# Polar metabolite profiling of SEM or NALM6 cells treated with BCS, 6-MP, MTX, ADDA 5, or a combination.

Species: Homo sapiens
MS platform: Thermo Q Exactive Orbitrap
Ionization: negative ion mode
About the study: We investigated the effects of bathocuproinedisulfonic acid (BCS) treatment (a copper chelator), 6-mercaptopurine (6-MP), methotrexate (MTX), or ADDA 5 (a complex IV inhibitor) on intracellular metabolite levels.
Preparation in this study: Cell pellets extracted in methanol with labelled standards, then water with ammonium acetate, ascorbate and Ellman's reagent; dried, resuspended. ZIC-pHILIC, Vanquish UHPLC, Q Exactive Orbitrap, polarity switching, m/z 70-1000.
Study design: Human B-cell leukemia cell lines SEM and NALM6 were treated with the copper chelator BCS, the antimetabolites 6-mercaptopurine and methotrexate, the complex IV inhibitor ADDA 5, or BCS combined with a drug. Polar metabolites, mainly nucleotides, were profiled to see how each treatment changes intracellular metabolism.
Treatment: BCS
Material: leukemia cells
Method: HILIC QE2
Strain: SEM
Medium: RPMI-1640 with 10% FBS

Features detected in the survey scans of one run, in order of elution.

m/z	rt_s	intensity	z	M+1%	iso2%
242.005	304	1.2e6	-	-	-
217.983	305	1.7e6	-	-	-
256.008	307	1.8e6	-	-	-
246.970	308	1.3e6	-	-	-
139.031	310	2.2e6	-	-	-
396.180	311	6.3e5	-	-	-
154.049	311	1.9e6	-	-	-
213.987	311	1.6e6	-	-	-
263.972	311	1.6e6	-	-	-
258.185	312	7.0e5	-	-	-
288.974	313	2.1e6	-	-	-
258.874	313	1.9e6	-	-	-
259.966	313	1.7e6	-	-	-
178.993	314	1.5e6	-	-	-
259.963	315	1.8e6	-	-	-
307.125	315	1.5e6	-	-	-
263.992	318	1.1e6	-	-	-
307.009	318	2.1e6	-	-	-
263.972	318	1.2e6	-	-	-
395.761	320	1.4e6	-	-	-
246.970	320	1.3e6	-	-	-
275.013	321	1.9e6	-	-	-
78.906	323	1.7e6	-	-	-
153.948	323	1.5e6	-	-	-
286.972	323	1.0e6	-	-	-
245.976	324	1.1e6	-	-	-
229.896	324	1.1e6	-	-	-
260.090	324	1.4e6	-	-	-
260.097	325	1.3e6	-	-	-
178.988	326	1.9e6	-	-	-
399.960	326	1.3e6	-	-	-
259.868	326	9.9e5	-	-	-
396.181	327	8.3e5	-	-	-
218.991	327	2.0e6	-	-	-
82.996	327	1.8e6	-	-	-
288.974	328	1.1e6	-	-	-
309.993	330	1.7e6	-	-	-
261.221	330	9.7e5	-	-	-
241.974	330	2.1e6	-	-	-
350.964	331	2.0e6	-	-	-
244.007	331	1.8e6	-	-	-
138.944	331	1.2e6	-	-	-
263.991	333	2.2e6	-	-	-
76.748	333	2.0e6	-	-	-
258.023	333	2.0e6	-	-	-
197.007	334	2.0e6	-	-	-
138.970	334	1.9e6	-	-	-
257.947	334	1.6e6	-	-	-
257.935	337	1.9e6	-	-	-
259.869	337	1.4e6	-	-	-
288.974	339	1.9e6	-	-	-
167.989	339	1.8e6	-	-	-
321.985	340	2.1e6	-	-	-
258.014	340	1.9e6	-	-	-
229.999	340	1.8e6	-	-	-
233.987	341	1.6e6	-	-	-
306.957	343	2.2e6	-	-	-
259.871	343	1.5e6	-	-	-
257.935	344	1.9e6	-	-	-
259.965	344	1.8e6	-	-	-
259.095	344	1.7e6	-	-	-
138.943	344	1.6e6	-	-	-
381.982	346	1.2e6	-	-	-
126.987	346	2.1e6	-	-	-
88.107	346	2.0e6	-	-	-
148.995	346	2.0e6	-	-	-
147.016	346	1.9e6	-	-	-
153.947	346	1.7e6	-	-	-
227.011	346	1.4e6	-	-	-
310.986	346	1.2e6	-	-	-
215.988	347	1.8e6	-	-	-
244.007	347	1.8e6	-	-	-
382.966	347	1.5e6	-	-	-
291.974	348	1.6e6	-	-	-
413.085	348	1.0e6	-	-	-
218.991	349	2.0e6	-	-	-
200.984	349	2.0e6	-	-	-
140.992	349	1.8e6	-	-	-
260.094	349	1.6e6	-	-	-
263.972	349	1.5e6	-	-	-
257.948	349	1.3e6	-	-	-
258.029	350	1.4e6	-	-	-
257.955	350	1.9e6	-	-	-
258.020	350	1.5e6	-	-	-
321.985	350	1.1e6	-	-	-
394.885	350	1.1e6	-	-	-
257.933	352	9.6e5	-	-	-
333.042	352	9.3e5	-	-	-
261.062	352	8.6e5	-	-	-
233.987	352	7.9e5	-	-	-
306.846	352	7.9e5	-	-	-
372.958	352	6.7e5	-	-	-
123.016	353	1.7e6	-	-	-
154.998	353	1.4e6	-	-	-
80.965	353	1.4e6	-	-	-
230.996	353	8.8e5	-	-	-
233.977	353	7.0e5	-	-	-
260.002	353	6.3e5	-	-	-
258.876	353	5.8e5	-	-	-
139.007	355	1.5e6	-	-	-
336.020	355	5.2e5	-	-	-
286.972	355	5.1e5	-	-	-
594.979	356	2.2e6	1	31	-
246.006	356	7.5e5	-	-	-
246.018	356	6.5e5	-	-	-
379.978	357	1.5e6	-	-	-
183.988	357	1.1e6	-	-	-
200.014	357	1.1e6	-	-	-
165.998	357	8.4e5	-	-	-
593.982	357	6.4e5	-	-	-
378.970	357	5.5e5	-	-	-
261.989	357	5.4e5	-	-	-
352.015	357	5.0e5	-	-	-
94.981	359	1.7e6	-	-	-
258.088	359	1.6e6	-	-	-
395.167	359	1.6e6	-	-	-
108.005	359	1.2e6	-	-	-
226.009	359	1.1e6	-	-	-
154.997	359	9.4e5	-	-	-
776.962	359	8.7e5	-	-	-
152.986	359	6.7e5	-	-	-
170.020	359	6.5e5	-	-	-
153.948	359	4.3e5	-	-	-
395.759	359	3.1e5	-	-	-
139.999	360	9.5e5	-	-	-
813.925	360	5.5e5	-	-	-
273.969	360	4.7e5	-	-	-
275.005	360	4.2e5	-	-	-
183.000	362	1.2e6	-	-	-
152.986	362	6.7e5	-	-	-
243.985	362	4.7e5	-	-	-
192.031	362	4.6e5	-	-	-
406.992	363	2.6e5	-	-	-
380.986	363	2.1e6	-	-	-
182.996	363	1.6e6	-	-	-
395.178	363	1.6e6	-	-	-
395.016	363	7.4e5	-	-	-
205.975	363	6.6e5	-	-	-
199.023	363	6.5e5	-	-	-
258.013	363	2.9e5	-	-	-
416.947	364	9.3e5	-	-	-
307.131	364	4.7e5	-	-	-
255.233	365	1.2e6	-	-	-
273.006	365	5.3e5	-	-	-
286.920	365	5.1e5	-	-	-
242.177	365	4.0e5	-	-	-
275.005	365	3.7e5	-	-	-
369.002	365	3.5e5	-	-	-
395.052	365	3.1e5	-	-	-
154.982	366	3.7e5	-	-	-
256.237	366	3.6e5	-	-	-
396.934	366	3.5e5	-	-	-
396.178	366	2.8e5	-	-	-
147.016	368	2.8e5	-	-	-
258.093	369	9.7e5	-	-	-
365.036	369	8.1e5	-	-	-
212.057	369	4.6e5	-	-	-
390.049	369	4.0e5	-	-	-
795.940	369	3.5e5	-	-	-
141.021	369	3.2e5	-	-	-
284.268	369	2.5e5	-	-	-
381.989	370	2.9e5	-	-	-
394.752	371	1.1e6	-	-	-
232.986	371	5.2e5	-	-	-
588.991	371	3.9e5	-	-	-
437.049	371	2.5e5	-	-	-
399.960	371	2.0e5	-	-	-
395.760	372	2.0e5	-	-	-
245.031	372	6.5e5	-	-	-
199.023	372	5.4e5	-	-	-
170.021	372	5.1e5	-	-	-
122.026	372	5.1e5	-	-	-
100.012	372	4.6e5	-	-	-
148.045	372	4.3e5	-	-	-
458.903	372	3.9e5	-	-	-
196.041	372	3.3e5	-	-	-
110.026	372	2.7e5	-	-	-
307.009	373	1.8e5	-	-	-
277.944	373	2.1e6	-	-	-
390.037	373	2.0e6	-	-	-
230.010	373	1.2e6	-	-	-
408.059	373	1.1e6	-	-	-
245.972	373	1.1e6	-	-	-
184.962	373	1.0e6	-	-	-
625.952	373	9.8e5	-	-	-
144.003	373	7.9e5	-	-	-
408.047	373	7.1e5	-	-	-
203.083	373	6.5e5	-	-	-
229.977	373	6.2e5	-	-	-
127.005	373	6.1e5	-	-	-
306.962	373	4.9e5	-	-	-
337.013	373	4.5e5	-	-	-
396.934	373	3.8e5	-	-	-
275.041	373	3.8e5	-	-	-
353.008	373	3.7e5	-	-	-
241.021	373	3.6e5	-	-	-
198.987	373	3.6e5	-	-	-
425.004	373	3.6e5	-	-	-
277.018	373	3.2e5	-	-	-
426.954	373	2.6e5	-	-	-
